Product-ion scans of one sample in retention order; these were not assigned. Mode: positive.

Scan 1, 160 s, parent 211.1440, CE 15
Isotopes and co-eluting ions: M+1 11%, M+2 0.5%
strong (>30%): 100.9899 114.0921 130.0753 131.0497 138.1274 139.1313 143.0730 145.0999 151.0838 153.9692 154.0668 166.1212 167.0636 170.8216 183.1555 184.0749 185.0812 193.1252 194.1146 206.0494 211.1413 211.1476
medium (5-30%): 100.9328 113.9632 116.0866 124.0855 128.0594 139.0436 139.0548 152.0066 156.0830 164.0687 164.1163 166.0644 170.0923 184.0804

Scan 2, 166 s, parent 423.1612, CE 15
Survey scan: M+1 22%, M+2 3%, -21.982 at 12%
strong (>30%): 113.9389 120.0804 122.0232 124.9565 126.9486 132.9736 143.9491 148.9723 148.9929 159.1179 163.9934 174.0640 176.9476 179.0556 179.1064 179.9742 201.1069 206.1104 207.1626 232.0055 235.9750 247.1295 248.0040 249.0799 249.1410 251.0558 251.1189 251.1237 261.9936 285.9946 287.1131 290.0091 291.1284 364.7316 383.0755 394.2344

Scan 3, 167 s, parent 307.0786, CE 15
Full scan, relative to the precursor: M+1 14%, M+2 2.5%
strong (>30%): 147.9829 163.0071
medium (5-30%): 104.9661 108.0447 114.1233 132.0060 147.0113 148.9851 155.8799 156.0752 165.0691 179.0033 181.8679 191.2028 199.0219 202.2307 206.1262 226.9690 227.8866 227.9803 228.0324 232.7366 244.9787 279.1644 282.2035 289.1889 300.2582
weak (<5%): 117.8847 151.0419 155.0708 165.0190 178.0521 181.1137 200.1469 239.9806 266.9373

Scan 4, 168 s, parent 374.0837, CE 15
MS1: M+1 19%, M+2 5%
strong (>30%): 108.0435 109.9638 113.0216 125.0596 128.0541 130.0651 131.0867 132.0795 133.9776 134.9909 137.0048 141.0249 145.1341 154.0651 159.0460 163.0289 163.9895 174.0012 177.9902 180.1049 182.0774 190.8259 198.0548 203.0867 213.0370 217.0662 242.0865 246.0264 250.0243 253.1407 257.1299 269.2888 270.2084 273.1641 369.3206 374.0820

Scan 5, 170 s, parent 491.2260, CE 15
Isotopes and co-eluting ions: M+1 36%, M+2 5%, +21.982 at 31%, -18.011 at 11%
strong (>30%): 141.0694 143.0850 145.1026 163.0764 172.0888 173.0962 181.0999 185.0942 193.1007 213.0941 214.2547 216.0986 223.0399 225.0858 227.0707 229.0883 230.1073 237.1259 246.1013 252.2964 257.0573 257.1359 265.0342 285.1658 305.1544 316.0859 316.0925 321.1828 330.1130 335.1649 349.1791 367.1855 378.1852 395.1876 411.2101 412.2131

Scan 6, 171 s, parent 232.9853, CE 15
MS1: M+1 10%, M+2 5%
strong (>30%): 103.0517 104.0569 105.0726 108.0538 109.0627 115.0555 118.0793 119.0502 130.0667 131.8422 132.0793 132.9021 133.0787 133.9026 153.0268 153.9773 157.9512 158.0281 158.9400 162.8867 163.0917 169.1008 169.8006 174.1350 175.0234 177.1423 178.9749 179.0830 181.9591 182.7906 194.0149 201.0479 202.0184 207.8099 223.0054 226.7636

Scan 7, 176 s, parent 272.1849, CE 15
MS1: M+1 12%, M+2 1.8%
strong (>30%): 107.0514 111.0418 111.0457 111.0782 113.0024 115.0085 115.0569 124.0093 128.8701 129.0479 135.1154 149.0276 150.0272 150.9173 153.0722 156.0531 159.1169 162.0090 166.0533 167.0409 177.9947 182.8491 183.0738 186.0369 205.9123 207.0680 213.9797 234.0796 234.7336 237.7865 241.0585 241.8264 253.2815 255.0544 256.8539 272.1830

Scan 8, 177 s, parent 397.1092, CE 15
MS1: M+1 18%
strong (>30%): 110.0188 115.0568 120.0850 124.0038 126.9953 132.0368 132.0866 134.1058 136.0600 145.1023 148.1113 161.9873 181.1008 182.1051 184.1203 199.0413 205.9928 213.0491 221.0781 221.0833 221.9949 222.0844 223.0956 224.0567 224.1294 228.0926 247.1115 251.1120 264.0739 271.1317 297.2935 300.0106 319.0841 335.1445 336.1888 350.1306

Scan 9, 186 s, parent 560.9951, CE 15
strong (>30%): 121.0397 126.9659 147.0809 164.0854 174.8239 177.0763 177.1293 185.1637 191.7770 195.0444 198.0009 232.9441 243.0410 253.0849 264.0631 271.0988 282.1042 282.1594 287.1999 289.3074 335.0187 341.0977 350.7476 356.9310 362.0278 365.1830 372.0768 385.1722 385.3416 386.8048 427.6638 450.1891 459.0946 493.2401 521.2345 526.6858

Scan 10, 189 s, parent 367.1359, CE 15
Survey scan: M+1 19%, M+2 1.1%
strong (>30%): 113.9855 117.0603 131.0890 133.1026 134.9904 140.9877 142.9777 145.0971 147.1005 150.0578 151.0735 155.0843 160.9888 161.0003 174.0878 190.9841 191.1033 191.1084 203.9734 206.0075 214.0067 229.0475 235.8743 237.1308 241.0779 253.1064 255.9579 267.1167 268.2634 272.0638 292.0584 303.1590 311.0270 359.8529
medium (5-30%): 185.0150 276.0574

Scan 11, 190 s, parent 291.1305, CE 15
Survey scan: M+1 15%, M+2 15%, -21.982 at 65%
strong (>30%): 109.1002 117.0697 118.0365 119.0823 123.9889 124.9907 126.9486 129.0651 134.9183 139.0102 143.0694 143.0849 144.0854 159.0930 161.0979 169.0608 170.0975 174.0172 175.1131 186.0815 187.0069 189.8479 191.0158 191.0320 199.0110 201.0145 202.0473 212.0307 212.0581 215.0399 221.1134 229.1236 235.0416 249.0437 287.1334 291.1320

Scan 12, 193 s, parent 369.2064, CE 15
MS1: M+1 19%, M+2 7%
strong (>30%): 119.0874 369.2101
medium (5-30%): 110.0714 110.1059 126.0537 137.9990 138.9717 146.0570 147.1181 155.0058 161.9783 162.0377 171.0751 178.9980 180.0580 187.9796 193.0835 200.0760 200.9600 202.0364 205.0182 226.1393 228.0397 230.9885 238.1426 239.1048 242.9117 267.9532 271.7104 279.9825 281.0570 291.0586 296.7786 303.1907 307.1360 309.6692

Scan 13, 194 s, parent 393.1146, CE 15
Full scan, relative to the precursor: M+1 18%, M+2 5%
strong (>30%): 123.9986 125.0962 129.0254 160.0868 187.8643 189.1648 200.9580 217.1190 251.0925
medium (5-30%): 108.9183 113.0243 119.0144 119.0510 121.0990 133.0607 139.9622 147.0781 152.9860 158.0719 158.9122 168.0960 218.1148 221.0460 233.0270 255.1430 256.1343 259.1281 259.8974 263.1021 266.0951 277.0756 281.0882 300.0385 310.2103 353.8985 377.1270

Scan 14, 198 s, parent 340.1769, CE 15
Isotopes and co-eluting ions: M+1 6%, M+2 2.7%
strong (>30%): 103.0555 115.0420 131.0515 138.0799 143.0167 154.1253 161.0257 165.0272 167.0927 168.0932 173.1185 178.9819 179.0859 213.9980 215.9887 221.0902 240.0173 269.0407 282.8792 292.8505 299.0797 300.0633 303.0934 311.0808
medium (5-30%): 132.8999 167.1228 187.9868 267.1131 275.0348

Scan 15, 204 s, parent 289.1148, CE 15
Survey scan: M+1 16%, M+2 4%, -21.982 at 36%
strong (>30%): 106.0736 115.0551 117.0703 117.9957 119.0166 137.0281 140.0326 144.0694 149.1351 152.9860 153.0432 157.0785 157.1041 160.0899 165.0780 171.0434 182.0958 185.0682 188.8639 189.0746 190.9481 194.9748 200.0725 200.9972 203.0667 204.0708 208.2152 209.0934 213.1008 228.1743 245.0945 245.1250 246.0447 250.1092 275.0717 289.1107

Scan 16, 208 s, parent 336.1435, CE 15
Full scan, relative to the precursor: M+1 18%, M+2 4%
strong (>30%): 125.0229 175.0385
medium (5-30%): 118.9576 122.9734 126.0290 133.9823 147.0427 147.9986 164.1100 170.1364 173.8724 176.0392 176.0485 181.0503 193.0543 195.1956 198.9919 204.8614 207.0916 208.0053 217.8679 226.2345 229.9620 233.0733 237.0406 246.0693 260.0470 274.2814 277.0680 288.2448 295.7831 297.0229 299.1208 300.2861 331.2286 336.1413

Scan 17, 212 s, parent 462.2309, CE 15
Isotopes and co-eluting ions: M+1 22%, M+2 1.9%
strong (>30%): 462.2349
medium (5-30%): 107.0182 146.0496 148.8140 227.1294 239.1889 241.0282 245.0275 245.7975 260.1161 288.0335 289.0668 289.0818 291.1838 302.1217 312.8758 320.1339 333.0371 334.1883 347.9877 355.9617 359.6793 376.1892 397.6678 402.7147 403.7126 408.6818 419.7119 422.3512 427.8039 429.2235 432.4750 437.9950 446.9579 452.9751 459.0300

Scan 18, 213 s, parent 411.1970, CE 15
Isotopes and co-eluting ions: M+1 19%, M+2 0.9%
strong (>30%): 177.0193 235.1666 310.9997 411.1969
medium (5-30%): 105.0690 108.0209 110.9882 120.0801 133.0732 144.0142 145.0990 145.1045 170.9127 173.0568 178.9375 185.1295 189.0384 195.0532 224.9102 226.0397 232.1175 235.1557 236.1679 237.9899 238.0474 249.9252 250.1405 251.1097 265.0794 266.1860 324.1197 327.9480 364.8167 367.0714 376.1256 406.1913

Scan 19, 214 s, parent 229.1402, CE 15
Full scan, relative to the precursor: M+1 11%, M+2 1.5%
strong (>30%): 104.9996 115.9664 117.0707 118.0752 128.8941 149.0429 149.9050 151.0082 173.0868 190.9302 194.9767 215.0836

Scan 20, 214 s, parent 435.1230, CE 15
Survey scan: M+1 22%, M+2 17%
strong (>30%): 435.1277
medium (5-30%): 105.0691 114.8993 137.0917 155.0283 170.0588 179.9377 181.0700 184.1009 185.0934 186.0022 186.0902 187.0096 191.0148 199.0139 207.0099 217.0250 218.0134 220.0155 232.0171 245.0455 258.0792 259.0918 261.0773 268.1218 280.1155 288.1461 301.8122 309.0908 317.0401 327.1292 360.8681 376.1003 376.1115 393.1540 421.1484

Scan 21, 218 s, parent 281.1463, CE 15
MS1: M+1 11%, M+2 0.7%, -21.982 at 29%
strong (>30%): 103.0370 106.0661 114.0484 115.0531 119.0774 119.0881 132.0416 132.9018 138.0892 138.1834 142.0665 149.0558 153.0681 155.0894 156.0940 159.1171 168.0879 176.0131 178.9276 179.0703 180.0608 181.0716 195.0459 195.1142 197.0109 197.0553 197.0603 198.9026 199.1163 203.0798 210.1294 213.0625 213.8961 216.9382 235.1058 246.0960

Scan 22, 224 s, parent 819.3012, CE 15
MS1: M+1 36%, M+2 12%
strong (>30%): 421.1450
medium (5-30%): 422.1485
weak (<5%): 403.1338 423.1505

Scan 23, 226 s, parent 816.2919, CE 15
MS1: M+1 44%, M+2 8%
strong (>30%): 421.1454
weak (<5%): 403.1380

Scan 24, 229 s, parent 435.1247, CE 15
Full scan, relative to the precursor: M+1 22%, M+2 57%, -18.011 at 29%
strong (>30%): 259.0933
medium (5-30%): 260.0972 303.0868 347.1302 435.1232
weak (<5%): 161.0603 348.1389

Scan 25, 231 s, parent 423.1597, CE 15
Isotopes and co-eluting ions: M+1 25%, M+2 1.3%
strong (>30%): 101.0243 145.0653 153.0534 160.9729 165.0524 189.0905 200.0371 203.1066 207.1020 231.0987 261.0783 364.1037 377.0883 404.1388 423.1581
medium (5-30%): 130.0785 149.0594 152.0384 155.9925 177.0615 179.0025 190.0975 204.1171 209.1048 213.0625 215.0290 215.0723 245.1269 246.1203 248.0682 262.0016 270.9566 343.1201 365.1279 405.1378 407.0977

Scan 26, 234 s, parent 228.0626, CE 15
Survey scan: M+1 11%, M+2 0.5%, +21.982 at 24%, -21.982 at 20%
strong (>30%): 100.9905 101.9636 113.9645 115.0546 117.9319 128.0611 129.0687 130.9938 141.0683 143.0874 157.9728 157.9820 165.0692 170.9471 173.0567 179.0644 195.1159 213.0500 215.0732
medium (5-30%): 132.9031 216.0640

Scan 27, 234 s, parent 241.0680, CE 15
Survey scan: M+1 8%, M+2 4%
strong (>30%): 112.9915 115.0528 117.0709 118.9738 122.0615 148.0152 151.9199 160.1254 165.0710 168.0080 170.0676 172.0860 174.0156 198.0655 205.0527 209.0848 212.0367 215.0651 236.9396
medium (5-30%): 132.9053 174.0100 215.1132

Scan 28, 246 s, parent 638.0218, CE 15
strong (>30%): 317.0695
medium (5-30%): 175.0453 196.0200 224.0186 225.0261 229.0523 243.0324 250.8094 257.0471 257.0526 258.0882 265.1471 275.0580 276.0678 276.1777 277.0535 296.0334 314.0491 314.0592 317.0793 320.0330 325.0311 349.0716 374.6610 402.1484 402.9054 418.0506 425.9973 451.0836 455.4981 462.7208 464.1219 470.7065 506.9878 573.4862 616.3497

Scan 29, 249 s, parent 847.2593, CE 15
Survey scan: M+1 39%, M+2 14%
strong (>30%): 435.1240
medium (5-30%): 436.1274
weak (<5%): 417.1128 437.1270

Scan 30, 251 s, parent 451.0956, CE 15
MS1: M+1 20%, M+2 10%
strong (>30%): 257.0481 317.0672
medium (5-30%): 157.0318 159.1165 175.0432 183.0464 229.0501 229.0573 230.0623 231.0580 275.0598 275.1566 318.0751 369.8563
weak (<5%): 155.0146 201.0608 217.0299 230.8901 247.0656 249.0778 258.0508 268.0457 276.0532 296.0633 329.0686 373.2026 396.0484 421.2291

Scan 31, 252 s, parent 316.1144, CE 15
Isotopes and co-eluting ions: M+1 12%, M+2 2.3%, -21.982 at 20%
strong (>30%): 162.9345 229.0511 249.8165 257.0430 258.0505 316.1160
medium (5-30%): 109.0650 116.0603 118.8546 122.0325 125.0263 126.9459 131.0837 132.0113 154.9493 155.0184 164.8867 191.0397 222.8253 226.8794 229.0296 229.1249 232.0437 243.9162 244.9219 246.2130 249.8384 256.7716 257.0499 259.0436 264.0876 285.9159 293.9688 305.9619 307.9685 310.7747

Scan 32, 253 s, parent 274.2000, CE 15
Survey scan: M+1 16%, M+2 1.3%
strong (>30%): 117.0691 139.9606 173.0945 173.0987 191.1066 215.1328
medium (5-30%): 109.0284 118.0696 118.8950 123.8428 132.9018 132.9069 139.0072 141.1022 144.0553 144.1009 145.0976 149.9058 150.0499 152.9503 154.0751 157.0329 158.9908 162.9474 169.9370 173.1314 174.0096 174.0157 185.0284 186.1360 195.9111 201.0382 231.1000 232.1070 233.8717 237.0755

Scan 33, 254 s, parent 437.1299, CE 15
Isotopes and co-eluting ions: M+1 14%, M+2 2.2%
strong (>30%): 116.9845 122.0567 135.0791 157.0048 157.0348 171.0256 171.0747 172.9992 174.9681 184.9047 195.0678 198.9736 215.0612 216.0366 217.0883 225.9453 229.0418 239.1763 247.0607 248.8847 259.0908 261.0597 269.0760 275.0963 277.0609 283.0552 302.1106 319.0608 321.1703 333.0015 338.1086 349.0280 355.1129 376.9781 421.1448 434.2600

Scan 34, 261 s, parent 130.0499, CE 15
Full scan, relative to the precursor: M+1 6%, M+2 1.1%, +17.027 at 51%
strong (>30%): 115.0537 118.0796 130.0531

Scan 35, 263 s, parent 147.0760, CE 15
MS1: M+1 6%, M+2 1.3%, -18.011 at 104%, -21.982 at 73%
strong (>30%): 112.9581

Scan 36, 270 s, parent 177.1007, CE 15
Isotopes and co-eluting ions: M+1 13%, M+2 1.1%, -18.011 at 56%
strong (>30%): 115.0375 117.0536
medium (5-30%): 116.0435 127.9813 128.0383 129.0525 130.0597 131.0410 134.9925 145.0826 148.9999 163.8765 164.0186

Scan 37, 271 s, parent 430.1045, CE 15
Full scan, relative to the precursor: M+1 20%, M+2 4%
strong (>30%): 117.0535 145.0800 163.0506 191.0773 219.0704
medium (5-30%): 169.8731 173.0703 219.0635 226.0621 253.1061 254.1082 259.0544 297.0594 309.0524 391.0745
weak (<5%): 107.0330 123.0800 141.0002 142.0576 146.0798 155.0623 162.1182 163.0851 164.0534 194.8625 209.0448 235.0654 247.0260 257.0776 259.0620 275.0209 286.7426 339.9222 341.2220 359.6736 423.4883

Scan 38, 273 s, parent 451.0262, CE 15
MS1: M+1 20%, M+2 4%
strong (>30%): 275.0182
medium (5-30%): 157.0072 175.0159 203.0400 229.0197 231.0321 231.0379 257.0099 276.0226
weak (<5%): 230.0215 231.0149 252.0202

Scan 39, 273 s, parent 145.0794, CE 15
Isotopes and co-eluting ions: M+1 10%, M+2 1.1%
strong (>30%): 115.0379 117.0521
medium (5-30%): 103.0395 113.0230 116.0423 129.0522 130.0557 130.0604 142.0457

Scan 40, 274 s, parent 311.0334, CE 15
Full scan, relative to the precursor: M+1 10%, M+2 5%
strong (>30%): 108.0281 156.0485 156.0548 173.0352 209.8425 245.0724
medium (5-30%): 109.0377 111.0642 123.9336 124.0315 125.0374 126.0422 126.0503 128.8795 140.0224 141.0320 142.0536 143.9561 145.0789 154.0381 155.0595 155.9870 172.9514 173.0269 176.9718 185.0481 201.0508 203.0459 211.8491 223.1015 230.0327 231.0447 232.0573 245.0671 265.1049 265.1104

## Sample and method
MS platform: Waters SYNAPT G2-S
